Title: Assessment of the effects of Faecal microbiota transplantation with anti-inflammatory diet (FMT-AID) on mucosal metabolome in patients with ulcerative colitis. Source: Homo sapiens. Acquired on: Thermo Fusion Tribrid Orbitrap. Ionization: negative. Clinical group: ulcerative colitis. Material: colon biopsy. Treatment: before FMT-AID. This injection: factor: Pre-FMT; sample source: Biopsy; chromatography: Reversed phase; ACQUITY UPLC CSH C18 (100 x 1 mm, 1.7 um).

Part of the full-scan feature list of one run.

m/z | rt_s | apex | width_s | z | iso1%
162.9337 | 269 | 1.2e4 | 28 | - | -
194.9898 | 269 | 9.2e3 | 44 | - | -
405.0360 | 271 | 9.3e4 | 7 | - | -
422.0262 | 271 | 6.1e4 | 7 | - | -
395.0072 | 271 | 2.8e4 | 7 | - | -
90.9933 | 271 | 2.8e4 | 7 | - | -
225.8973 | 271 | 2.6e4 | 153 | - | -
259.0226 | 271 | 1.2e4 | 107 | - | -
258.0055 | 271 | 9.8e3 | 25 | - | -
283.9134 | 271 | 7.2e3 | 34 | - | -
210.0772 | 273 | 6.9e4 | 7 | - | -
470.2260 | 273 | 3.1e4 | 7 | - | -
366.1308 | 273 | 2.5e4 | 9 | - | -
112.9990 | 273 | 2.1e4 | 69 | - | -
298.0699 | 273 | 1.9e4 | 80 | - | -
248.0236 | 273 | 1.8e4 | 11 | - | -
203.9461 | 273 | 1.7e4 | 100 | - | -
151.0226 | 273 | 1.4e4 | 141 | - | -
302.1182 | 273 | 1.4e4 | 9 | - | -
197.9024 | 273 | 1.1e4 | 53 | - | -
160.0695 | 273 | 9.1e3 | 201 | - | -
221.0820 | 273 | 7.2e3 | 36 | - | -
159.1026 | 273 | 6.9e3 | 50 | - | -
239.9031 | 274 | 1.0e5 | 146 | - | -
159.9390 | 274 | 8.6e4 | 151 | - | -
165.0417 | 274 | 7.1e4 | 7 | - | -
304.0788 | 274 | 4.0e4 | 9 | - | -
241.0831 | 274 | 3.8e4 | 9 | - | -
277.0599 | 274 | 3.3e4 | 9 | - | -
426.0224 | 274 | 2.6e4 | 190 | - | -
87.0450 | 274 | 2.3e4 | 9 | - | -
673.0797 | 274 | 2.1e4 | 62 | - | -
325.8623 | 274 | 1.9e4 | 55 | - | -
199.0224 | 274 | 1.8e4 | 7 | - | -
402.1997 | 274 | 1.5e4 | 23 | - | -
208.0615 | 274 | 1.5e4 | 7 | - | -
284.1618 | 274 | 9.8e3 | 7 | - | -
237.9304 | 274 | 9.6e3 | 116 | - | -
305.9317 | 274 | 9.6e3 | 43 | - | -
219.0775 | 274 | 9.5e3 | 7 | - | -
352.1150 | 274 | 9.4e3 | 11 | - | -
226.0714 | 274 | 9.1e3 | 11 | - | -
143.9332 | 274 | 9.1e3 | 53 | - | -
180.0666 | 274 | 8.9e3 | 43 | - | -
421.8836 | 274 | 8.5e3 | 34 | - | -
285.9087 | 276 | 1.1e5 | 123 | - | -
477.1728 | 276 | 4.2e4 | 11 | - | -
265.0931 | 276 | 2.4e4 | 9 | - | -
301.1519 | 276 | 2.4e4 | 9 | - | -
188.0928 | 276 | 1.8e4 | 12 | - | -
316.0398 | 276 | 1.3e4 | 73 | - | -
414.2725 | 276 | 1.3e4 | 7 | - | -
261.0518 | 276 | 7.8e3 | 11 | - | -
359.8713 | 276 | 7.6e3 | 20 | - | -
171.9469 | 276 | 7.5e3 | 21 | - | -
164.0352 | 278 | 6.0e4 | 12 | - | -
91.0012 | 278 | 3.6e4 | 11 | - | -
205.0718 | 278 | 2.8e4 | 279 | - | -
257.9138 | 278 | 2.6e4 | 123 | - | -
262.0392 | 278 | 2.3e4 | 18 | - | -
293.1145 | 278 | 2.1e4 | 7 | - | -
144.1029 | 278 | 1.8e4 | 11 | - | -
275.9188 | 278 | 1.4e4 | 119 | - | -
276.1455 | 278 | 1.2e4 | 9 | - | -
142.9248 | 278 | 1.2e4 | 164 | - | -
231.0446 | 278 | 9.7e3 | 7 | - | -
95.0249 | 278 | 9.1e3 | 55 | - | -
241.8922 | 278 | 8.6e3 | 18 | - | -
237.9078 | 278 | 8.6e3 | 84 | - | -
156.8947 | 278 | 8.4e3 | 57 | - | -
207.0683 | 278 | 7.6e3 | 9 | - | -
244.0286 | 280 | 1.3e5 | 25 | 1 | 12
611.1370 | 280 | 9.5e4 | 23 | 1 | 24
389.0686 | 280 | 4.4e4 | 176 | 1 | 22
158.9409 | 280 | 2.0e4 | 148 | - | -
186.0408 | 280 | 1.4e4 | 18 | - | -
143.0712 | 280 | 1.4e4 | 94 | - | -
429.1616 | 280 | 1.2e4 | 9 | - | -
242.1763 | 280 | 1.1e4 | 250 | - | -
336.8909 | 280 | 7.2e3 | 43 | - | -
303.0600 | 281 | 1.0e5 | 16 | 1 | 14
91.0130 | 281 | 4.5e4 | 16 | - | -
303.9137 | 281 | 3.8e4 | 121 | - | -
204.9425 | 281 | 3.1e4 | 126 | - | -
146.9232 | 281 | 2.9e4 | 30 | - | -
161.0818 | 281 | 2.6e4 | 11 | - | -
299.0635 | 281 | 2.4e4 | 7 | - | -
201.1245 | 281 | 1.7e4 | 12 | - | -
663.1300 | 281 | 1.4e4 | 12 | - | -
297.0730 | 281 | 1.4e4 | 43 | - | -
381.0037 | 281 | 1.0e4 | 12 | - | -
379.0453 | 281 | 9.2e3 | 9 | - | -
116.9421 | 281 | 9.0e3 | 94 | - | -
135.9018 | 281 | 9.0e3 | 14 | - | -
633.1189 | 281 | 7.1e3 | 16 | - | -
158.0822 | 283 | 1.2e5 | 11 | - | -
187.1088 | 283 | 8.7e4 | 12 | - | -
225.0881 | 283 | 6.0e4 | 11 | - | -
371.0475 | 283 | 2.2e4 | 11 | - | -
379.9950 | 283 | 2.0e4 | 16 | - | -
